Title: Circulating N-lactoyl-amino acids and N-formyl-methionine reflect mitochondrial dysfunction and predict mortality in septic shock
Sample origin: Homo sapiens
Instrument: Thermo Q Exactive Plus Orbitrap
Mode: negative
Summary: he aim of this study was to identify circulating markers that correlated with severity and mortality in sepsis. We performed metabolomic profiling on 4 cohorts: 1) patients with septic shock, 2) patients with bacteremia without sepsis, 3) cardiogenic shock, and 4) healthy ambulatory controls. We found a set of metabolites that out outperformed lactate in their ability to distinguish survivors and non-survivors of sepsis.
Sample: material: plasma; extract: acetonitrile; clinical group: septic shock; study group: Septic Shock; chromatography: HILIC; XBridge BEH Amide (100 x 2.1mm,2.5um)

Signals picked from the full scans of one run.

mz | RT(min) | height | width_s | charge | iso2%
175.985 | 2.54 | 1.1e6 | 9 | 1 | 10
83.025 | 2.54 | 1.1e6 | 39 | - | -
255.631 | 2.56 | 5.5e6 | 7 | 2 | -
94.981 | 2.56 | 5.5e6 | 11 | - | -
295.028 | 2.56 | 3.8e6 | 11 | 1 | 4
90.019 | 2.56 | 3.5e6 | 5 | - | -
172.958 | 2.56 | 3.4e6 | 11 | - | -
116.929 | 2.56 | 2.2e6 | 15 | - | -
119.017 | 2.56 | 1.7e6 | 11 | 1 | 4
157.087 | 2.56 | 1.5e6 | 10 | 1 | -
155.002 | 2.56 | 1.4e6 | 26 | 1 | 5
75.009 | 2.56 | 1.2e6 | 14 | - | -
288.620 | 2.58 | 5.8e6 | 11 | 2 | -
514.284 | 2.58 | 2.1e6 | 12 | 1 | 3
448.307 | 2.60 | 1.2e7 | 14 | 1 | 5
88.012 | 2.62 | 2.4e6 | 11 | - | -
90.019 | 2.65 | 3.6e7 | 11 | 1 | 1
149.028 | 2.65 | 3.0e6 | 14 | 1 | 4
87.009 | 2.67 | 6.8e7 | 9 | 1 | 1
117.056 | 2.71 | 3.0e7 | 25 | 1 | -
87.009 | 2.73 | 4.7e7 | 7 | - | -
140.047 | 2.77 | 3.2e6 | 25 | 1 | -
184.036 | 2.79 | 2.2e6 | 31 | 1 | -
87.009 | 2.83 | 3.0e7 | 9 | - | -
90.019 | 2.89 | 1.4e7 | 7 | - | -
131.071 | 2.89 | 1.0e6 | 25 | - | -
83.025 | 2.92 | 1.2e6 | 32 | - | -
141.017 | 3.10 | 4.2e6 | 30 | 1 | 1
159.103 | 3.12 | 2.5e6 | 19 | 1 | -
92.928 | 3.12 | 1.0e6 | 5 | - | -
213.017 | 3.16 | 1.1e6 | 15 | 1 | 35
186.056 | 3.18 | 1.4e6 | 12 | 1 | -
152.884 | 3.18 | 1.4e6 | 11 | - | -
286.925 | 3.18 | 1.2e6 | 7 | 1 | 100
150.887 | 3.18 | 1.2e6 | 11 | - | -
279.039 | 3.20 | 6.5e7 | 8 | 1 | 32
135.031 | 3.20 | 1.2e7 | 7 | 1 | -
92.928 | 3.20 | 8.9e6 | 14 | - | -
191.020 | 3.20 | 6.4e6 | 13 | 1 | 1
94.925 | 3.20 | 5.8e6 | 11 | - | -
243.062 | 3.20 | 5.6e6 | 8 | 1 | 2
129.019 | 3.20 | 4.8e6 | 13 | 1 | 1
188.035 | 3.20 | 2.0e6 | 9 | 1 | -
171.008 | 3.20 | 1.7e6 | 7 | 1 | 40
111.020 | 3.20 | 9.8e5 | 9 | - | -
136.892 | 3.20 | 9.7e5 | 14 | - | -
238.049 | 3.22 | 4.8e6 | 8 | 1 | 30
134.895 | 3.22 | 3.0e6 | 14 | - | -
255.135 | 3.22 | 1.9e6 | 14 | 1 | -
309.102 | 3.24 | 7.0e6 | 11 | 1 | 5
177.023 | 3.24 | 2.5e6 | 12 | 1 | 6
96.970 | 3.24 | 1.4e6 | 9 | - | -
112.052 | 3.26 | 3.5e7 | 9 | 1 | -
178.051 | 3.26 | 9.7e6 | 9 | 1 | 1
193.062 | 3.26 | 1.2e6 | 12 | 1 | -
263.064 | 3.26 | 1.1e6 | 13 | 1 | 32
181.051 | 3.28 | 1.9e7 | 12 | 1 | 1
148.028 | 3.28 | 1.7e7 | 8 | 1 | 35
239.093 | 3.28 | 1.5e6 | 12 | 1 | -
164.058 | 3.32 | 9.4e5 | 8 | 1 | -
281.055 | 3.40 | 5.2e6 | 11 | 1 | 31
157.037 | 3.46 | 1.2e6 | 10 | 1 | -
89.025 | 3.48 | 1.5e6 | 22 | - | -
309.102 | 3.59 | 9.8e6 | 6 | 1 | 4
241.120 | 3.67 | 4.5e6 | 7 | 1 | 1
263.628 | 3.67 | 2.2e6 | 5 | 2 | -
528.264 | 3.67 | 1.5e6 | 5 | 1 | -
103.040 | 3.69 | 3.4e6 | 10 | - | -
263.104 | 3.71 | 5.8e7 | 5 | 1 | 1
145.062 | 3.71 | 2.4e6 | 5 | 1 | 27
151.026 | 3.71 | 1.5e6 | 11 | 1 | -
299.080 | 3.71 | 1.5e6 | 5 | 1 | 32
72.943 | 3.71 | 9.7e5 | 22 | - | -
102.020 | 3.73 | 3.2e6 | 11 | 1 | 4
106.059 | 3.73 | 3.1e6 | 4 | - | -
283.082 | 3.73 | 2.2e6 | 5 | 1 | -
117.019 | 3.73 | 1.3e6 | 10 | 1 | 5
116.035 | 3.73 | 1.2e6 | 12 | 1 | 9
128.035 | 3.73 | 1.1e6 | 10 | 1 | -
215.073 | 3.75 | 7.2e6 | 4 | 1 | -
218.092 | 3.75 | 6.1e6 | 4 | 1 | -
92.928 | 3.75 | 5.3e6 | 18 | - | -
104.044 | 3.75 | 2.7e6 | 5 | 1 | -
311.071 | 3.75 | 1.9e6 | 5 | - | -
214.077 | 3.75 | 1.6e6 | 4 | - | -
182.028 | 3.75 | 1.5e6 | 5 | - | -
217.096 | 3.75 | 1.4e6 | 4 | - | -
221.111 | 3.75 | 1.2e6 | 4 | - | -
126.987 | 3.75 | 1.1e6 | 4 | - | -
129.056 | 3.75 | 1.1e6 | 22 | 1 | 2
142.051 | 3.75 | 1.1e6 | 11 | 1 | -
85.005 | 3.75 | 1.0e6 | 50 | - | -
89.025 | 3.77 | 6.2e6 | 16 | - | -
92.035 | 3.77 | 4.5e6 | 17 | - | -
75.009 | 3.77 | 3.2e6 | 16 | 1 | 17
255.233 | 3.77 | 1.8e6 | 21 | 1 | -
111.045 | 3.77 | 1.1e6 | 5 | - | -
73.030 | 3.77 | 1.1e6 | 15 | - | -
300.039 | 3.77 | 1.1e6 | 7 | - | -
107.062 | 3.77 | 1.1e6 | 5 | - | -
194.046 | 3.79 | 4.0e6 | 6 | 1 | -
464.302 | 3.79 | 3.5e6 | 7 | 1 | 5
230.997 | 3.79 | 1.8e6 | 6 | 1 | -
101.025 | 3.81 | 1.2e7 | 8 | 1 | -
94.925 | 3.81 | 6.0e6 | 7 | - | -
216.981 | 3.83 | 5.9e6 | 6 | 1 | 4
225.024 | 3.83 | 2.3e6 | 6 | - | -
208.935 | 3.85 | 1.1e6 | 7 | - | -
92.928 | 3.87 | 1.1e7 | 10 | - | -
94.925 | 3.87 | 7.6e6 | 6 | - | -
511.291 | 3.87 | 4.0e6 | 5 | 1 | 5
96.922 | 3.87 | 1.3e6 | 11 | - | -
162.842 | 3.87 | 1.2e6 | 9 | - | -
164.840 | 3.87 | 1.1e6 | 9 | - | -
96.970 | 3.87 | 1.0e6 | 16 | - | -
566.178 | 3.89 | 8.1e6 | 5 | 1 | 6
134.895 | 3.89 | 7.8e6 | 7 | - | -
136.892 | 3.89 | 2.5e6 | 7 | - | -
246.992 | 3.89 | 2.1e6 | 5 | 1 | -
194.906 | 3.89 | 1.1e6 | 10 | - | -
116.929 | 3.89 | 1.0e6 | 15 | - | -
602.155 | 3.89 | 1.0e6 | 5 | - | -
525.270 | 3.91 | 1.7e6 | 6 | 1 | 5
117.056 | 3.94 | 4.3e6 | 6 | 1 | -
87.045 | 3.94 | 9.5e5 | 6 | - | -
82.954 | 3.96 | 2.0e6 | 15 | - | -
300.040 | 4.02 | 1.3e6 | 6 | 1 | 4
141.017 | 4.04 | 5.5e6 | 16 | 1 | 1
203.083 | 4.06 | 2.9e7 | 6 | 1 | -
261.041 | 4.06 | 2.3e6 | 7 | 1 | 33
155.010 | 4.06 | 1.8e6 | 5 | 1 | -
111.020 | 4.06 | 1.6e6 | 5 | - | -
165.019 | 4.06 | 1.1e6 | 5 | - | -
131.035 | 4.08 | 1.4e6 | 5 | - | -
87.045 | 4.08 | 1.4e6 | 5 | - | -
216.981 | 4.10 | 4.0e6 | 6 | 1 | -
137.024 | 4.10 | 1.2e6 | 6 | - | -
257.035 | 4.10 | 9.4e5 | 5 | - | -
89.025 | 4.12 | 5.5e8 | 5 | 1 | 1
164.072 | 4.12 | 8.4e7 | 8 | 1 | -
190.052 | 4.12 | 3.0e7 | 6 | 1 | 1
199.038 | 4.12 | 2.1e7 | 8 | 1 | 34
187.042 | 4.12 | 1.7e7 | 6 | 1 | 1
223.082 | 4.12 | 1.7e7 | 8 | 1 | 2
193.062 | 4.12 | 1.2e7 | 6 | - | -
261.079 | 4.12 | 5.6e6 | 7 | 1 | -
264.089 | 4.12 | 5.0e6 | 7 | 1 | -
186.045 | 4.12 | 4.2e6 | 6 | 1 | 28
163.061 | 4.12 | 3.6e6 | 7 | 1 | 11
215.033 | 4.12 | 3.4e6 | 8 | 1 | 38
192.066 | 4.12 | 3.1e6 | 6 | - | -
253.093 | 4.12 | 2.6e6 | 6 | 1 | -
224.022 | 4.12 | 2.3e6 | 6 | - | -
256.103 | 4.12 | 2.3e6 | 6 | 1 | -
87.009 | 4.12 | 2.1e6 | 7 | - | -
260.082 | 4.12 | 1.9e6 | 6 | 1 | 31
147.045 | 4.12 | 1.8e6 | 8 | 1 | -
357.066 | 4.12 | 1.7e6 | 7 | 1 | -
90.019 | 4.12 | 1.7e6 | 7 | - | -
179.056 | 4.12 | 1.6e6 | 6 | - | -
328.140 | 4.12 | 1.5e6 | 6 | 1 | -
263.092 | 4.12 | 1.2e6 | 6 | 1 | 24
428.157 | 4.12 | 1.1e6 | 5 | - | -
92.035 | 4.14 | 5.4e8 | 7 | 1 | 1
189.056 | 4.14 | 8.0e6 | 6 | - | -
182.066 | 4.14 | 2.2e6 | 6 | - | -
204.048 | 4.14 | 1.8e6 | 8 | - | -
207.077 | 4.14 | 1.7e6 | 7 | 1 | -
360.077 | 4.14 | 1.5e6 | 7 | 1 | -
221.012 | 4.14 | 1.4e6 | 6 | - | -
227.032 | 4.14 | 1.0e6 | 6 | - | -
719.888 | 4.14 | 9.6e5 | 6 | 1 | 57
103.040 | 4.16 | 1.0e8 | 5 | 1 | 3
201.058 | 4.16 | 6.1e6 | 6 | 1 | 29
204.067 | 4.16 | 5.2e6 | 6 | 1 | 26
89.028 | 4.16 | 2.5e6 | 9 | - | -
200.061 | 4.16 | 1.5e6 | 6 | - | -
203.071 | 4.16 | 1.1e6 | 6 | - | -
103.040 | 4.18 | 7.0e7 | 8 | 1 | -
130.087 | 4.24 | 1.8e8 | 5 | 1 | -
189.040 | 4.24 | 2.0e7 | 5 | 1 | 1
131.091 | 4.24 | 1.2e7 | 5 | 1 | 1
811.824 | 4.25 | 9.2e6 | 9 | 1 | 33
73.030 | 4.25 | 2.6e6 | 6 | 1 | -
131.091 | 4.27 | 9.2e6 | 6 | 1 | 1
130.082 | 4.27 | 1.2e6 | 7 | - | -
325.096 | 4.27 | 9.6e5 | 9 | - | -
775.847 | 4.29 | 1.5e7 | 6 | 1 | 3
130.051 | 4.29 | 9.3e6 | 5 | 1 | -
835.868 | 4.29 | 2.6e6 | 6 | 1 | -
135.068 | 4.29 | 2.4e6 | 5 | - | -
88.041 | 4.29 | 2.3e6 | 5 | 1 | -
126.905 | 4.29 | 2.3e6 | 7 | - | -
837.846 | 4.29 | 1.2e6 | 7 | 1 | 16
243.062 | 4.33 | 4.2e6 | 7 | 1 | -
959.870 | 4.37 | 1.8e6 | 7 | 1 | 5
218.103 | 4.37 | 1.5e6 | 5 | 1 | -
183.016 | 4.39 | 9.6e6 | 10 | 1 | 1
119.035 | 4.41 | 2.7e7 | 7 | 1 | 1
149.045 | 4.41 | 3.6e6 | 7 | 1 | 1
